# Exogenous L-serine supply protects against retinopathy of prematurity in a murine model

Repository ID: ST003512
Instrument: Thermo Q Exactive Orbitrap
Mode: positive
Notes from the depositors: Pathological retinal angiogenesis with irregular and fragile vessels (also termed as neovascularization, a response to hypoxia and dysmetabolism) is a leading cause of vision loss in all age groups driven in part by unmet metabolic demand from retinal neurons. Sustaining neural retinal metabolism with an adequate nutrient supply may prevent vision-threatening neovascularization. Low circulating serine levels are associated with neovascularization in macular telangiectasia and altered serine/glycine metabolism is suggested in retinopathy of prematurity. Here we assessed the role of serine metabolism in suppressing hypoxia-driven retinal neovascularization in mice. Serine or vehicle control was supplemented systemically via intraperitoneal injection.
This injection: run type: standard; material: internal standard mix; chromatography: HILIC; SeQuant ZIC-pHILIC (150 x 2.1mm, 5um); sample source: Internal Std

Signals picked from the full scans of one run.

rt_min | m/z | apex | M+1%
0.88 | 93.045 | 6.3e3 | -
0.90 | 156.101 | 9.7e3 | -
0.90 | 113.054 | 9.0e3 | -
0.90 | 263.081 | 6.7e3 | -
0.92 | 279.100 | 6.9e3 | -
0.94 | 372.318 | 2.0e4 | -
0.94 | 146.948 | 1.3e4 | -
0.94 | 186.057 | 1.1e4 | -
0.94 | 447.395 | 1.0e4 | -
0.94 | 254.974 | 8.4e3 | -
0.94 | 177.127 | 7.5e3 | -
0.97 | 104.037 | 1.1e4 | -
0.97 | 280.262 | 7.2e3 | -
0.97 | 309.226 | 6.3e3 | -
0.99 | 250.085 | 9.8e3 | -
0.99 | 224.044 | 7.7e3 | -
1.01 | 204.043 | 7.1e3 | -
1.01 | 152.107 | 6.1e3 | -
1.03 | 420.951 | 6.8e3 | -
1.03 | 274.273 | 6.1e3 | -
1.05 | 106.053 | 1.0e4 | -
1.05 | 420.318 | 8.9e3 | -
1.05 | 421.334 | 8.6e3 | -
1.05 | 140.010 | 6.6e3 | -
1.05 | 259.189 | 6.0e3 | -
1.10 | 74.086 | 1.1e4 | -
1.10 | 114.070 | 8.3e3 | -
1.12 | 124.112 | 7.7e3 | -
1.12 | 244.092 | 6.0e3 | -
1.12 | 227.200 | 6.0e3 | -
1.14 | 203.138 | 7.9e3 | -
1.16 | 307.026 | 4.4e4 | -
1.16 | 133.076 | 1.0e4 | -
1.16 | 191.110 | 7.5e3 | -
1.16 | 179.977 | 7.0e3 | -
1.16 | 93.045 | 6.4e3 | -
1.18 | 147.012 | 1.6e4 | -
1.23 | 212.896 | 9.9e3 | -
1.23 | 99.075 | 6.2e3 | -
1.23 | 109.065 | 6.1e3 | -
1.25 | 228.195 | 6.7e3 | -
1.25 | 98.097 | 6.6e3 | -
1.27 | 170.153 | 9.5e3 | -
1.27 | 751.564 | 7.1e3 | -
1.27 | 160.096 | 6.2e3 | -
1.29 | 169.133 | 7.7e3 | -
1.29 | 179.106 | 6.6e3 | -
1.29 | 309.226 | 6.5e3 | -
1.31 | 144.950 | 3.9e4 | -
1.31 | 185.153 | 7.0e3 | -
1.31 | 105.070 | 6.7e3 | -
1.31 | 193.143 | 6.1e3 | -
1.31 | 679.597 | 6.0e3 | -
1.34 | 244.190 | 8.5e3 | -
1.34 | 372.149 | 8.4e3 | -
1.34 | 78.358 | 7.2e3 | -
1.34 | 350.072 | 6.7e3 | -
1.36 | 224.987 | 1.4e4 | -
1.36 | 284.330 | 1.2e4 | -
1.36 | 164.093 | 7.8e3 | -
1.36 | 550.627 | 6.1e3 | -
1.38 | 259.122 | 1.2e4 | -
1.38 | 368.424 | 8.0e3 | -
1.38 | 304.174 | 6.3e3 | -
1.41 | 145.014 | 3.7e4 | -
1.43 | 84.674 | 6.9e3 | -
1.45 | 144.950 | 3.9e4 | -
1.45 | 339.344 | 1.4e4 | -
1.45 | 157.085 | 6.3e3 | -
1.45 | 343.130 | 6.1e3 | -
1.47 | 189.001 | 6.9e3 | -
1.50 | 251.046 | 6.7e3 | -
1.52 | 180.159 | 6.1e3 | -
1.54 | 200.073 | 6.0e3 | -
1.56 | 292.070 | 6.0e3 | -
1.59 | 102.066 | 4.8e4 | -
1.59 | 117.066 | 4.2e4 | -
1.59 | 141.077 | 3.0e4 | -
1.59 | 167.092 | 2.6e4 | -
1.59 | 116.082 | 2.6e4 | -
1.59 | 155.092 | 2.5e4 | -
1.59 | 91.051 | 1.7e4 | -
1.59 | 144.076 | 1.5e4 | -
1.59 | 99.075 | 1.3e4 | -
1.59 | 102.074 | 8.8e3 | -
1.59 | 71.061 | 8.8e3 | -
1.59 | 224.044 | 6.6e3 | -
1.61 | 145.013 | 3.8e4 | -
1.61 | 132.964 | 2.3e4 | -
1.61 | 316.978 | 1.5e4 | -
1.61 | 323.000 | 1.1e4 | -
1.61 | 74.108 | 1.0e4 | -
1.61 | 469.937 | 1.0e4 | -
1.61 | 473.319 | 8.4e3 | -
1.61 | 125.096 | 7.1e3 | -
1.61 | 121.031 | 6.6e3 | -
1.61 | 140.070 | 6.3e3 | -
1.63 | 664.455 | 6.8e3 | -
1.63 | 369.350 | 6.4e3 | -
1.63 | 263.080 | 6.2e3 | -
1.65 | 219.898 | 1.8e4 | -
1.65 | 315.299 | 9.8e3 | -
1.65 | 127.075 | 8.3e3 | -
1.68 | 239.148 | 1.0e4 | -
1.68 | 183.101 | 7.9e3 | -
1.68 | 304.247 | 7.6e3 | -
1.68 | 234.911 | 7.6e3 | -
1.68 | 123.117 | 6.9e3 | -
1.70 | 144.950 | 3.9e4 | -
1.70 | 146.947 | 1.8e4 | -
1.70 | 73.065 | 7.0e3 | -
1.72 | 267.034 | 2.3e4 | -
1.72 | 663.452 | 1.3e4 | -
1.72 | 138.058 | 9.9e3 | -
1.72 | 135.101 | 7.1e3 | -
1.72 | 156.961 | 6.3e3 | -
1.74 | 130.966 | 4.9e4 | -
1.74 | 166.024 | 1.9e4 | -
1.74 | 190.126 | 1.2e4 | -
1.74 | 212.164 | 6.8e3 | -
1.74 | 244.092 | 6.4e3 | -
1.74 | 316.283 | 6.4e3 | -
1.77 | 145.013 | 3.9e4 | -
1.77 | 419.314 | 2.7e4 | -
1.77 | 379.237 | 9.1e3 | -
1.77 | 680.478 | 7.9e3 | -
1.77 | 259.117 | 6.0e3 | -
1.79 | 163.097 | 5.8e4 | -
1.79 | 149.082 | 5.8e4 | -
1.79 | 99.092 | 5.8e4 | -
1.79 | 115.050 | 5.7e4 | -
1.79 | 138.102 | 5.5e4 | -
1.79 | 193.108 | 5.5e4 | -
1.79 | 165.113 | 5.4e4 | -
1.79 | 165.077 | 4.9e4 | -
1.79 | 96.056 | 4.9e4 | -
1.79 | 168.113 | 4.9e4 | -
1.79 | 143.081 | 4.8e4 | -
1.79 | 141.065 | 4.6e4 | -
1.79 | 128.045 | 4.5e4 | -
1.79 | 100.040 | 4.5e4 | -
1.79 | 169.072 | 4.3e4 | -
1.79 | 108.056 | 4.3e4 | -
1.79 | 111.067 | 4.3e4 | -
1.79 | 127.050 | 4.3e4 | -
1.79 | 139.061 | 4.1e4 | -
1.79 | 164.093 | 3.9e4 | -
1.79 | 195.087 | 3.8e4 | -
1.79 | 129.102 | 3.8e4 | -
1.79 | 172.071 | 3.6e4 | -
1.79 | 150.102 | 3.4e4 | -
1.79 | 187.003 | 3.2e4 | -
1.79 | 184.107 | 3.2e4 | -
1.79 | 148.086 | 3.2e4 | -
1.79 | 139.086 | 3.1e4 | -
1.79 | 164.081 | 2.9e4 | -
1.79 | 150.066 | 2.8e4 | -
1.79 | 155.081 | 2.7e4 | -
1.79 | 134.071 | 2.6e4 | -
1.79 | 175.097 | 2.0e4 | -
1.79 | 139.050 | 1.9e4 | -
1.79 | 161.082 | 1.7e4 | -
1.79 | 150.077 | 1.4e4 | -
1.79 | 111.117 | 1.3e4 | -
1.79 | 107.061 | 1.3e4 | -
1.79 | 120.056 | 1.2e4 | -
1.79 | 121.076 | 9.2e3 | -
1.79 | 84.675 | 7.3e3 | -
1.81 | 331.063 | 1.7e4 | -
1.81 | 420.951 | 8.8e3 | -
1.81 | 339.288 | 7.2e3 | -
1.81 | 236.909 | 6.9e3 | -
1.81 | 399.346 | 6.8e3 | -
1.81 | 93.045 | 6.7e3 | -
1.81 | 679.597 | 6.3e3 | -
1.83 | 167.018 | 1.4e4 | -
1.83 | 240.000 | 8.2e3 | -
1.83 | 191.073 | 7.9e3 | -
1.86 | 391.959 | 1.8e4 | -
1.86 | 388.341 | 9.2e3 | -
1.86 | 121.011 | 6.6e3 | -
1.88 | 105.070 | 7.0e3 | -
1.90 | 141.077 | 5.6e4 | -
1.90 | 128.082 | 4.8e4 | -
1.90 | 123.066 | 4.6e4 | -
1.90 | 156.076 | 4.5e4 | -
1.90 | 142.061 | 4.5e4 | -
1.90 | 89.071 | 4.3e4 | -
1.90 | 116.082 | 4.1e4 | -
1.90 | 99.067 | 3.9e4 | -
1.90 | 91.051 | 3.6e4 | -
1.90 | 127.061 | 3.5e4 | -
1.90 | 170.092 | 3.1e4 | -
1.90 | 153.077 | 3.0e4 | -
1.90 | 179.092 | 2.8e4 | -
1.90 | 167.092 | 2.7e4 | -
1.90 | 131.081 | 2.6e4 | -
1.90 | 115.050 | 2.5e4 | -
1.90 | 128.045 | 1.9e4 | -
1.90 | 225.097 | 1.1e4 | -
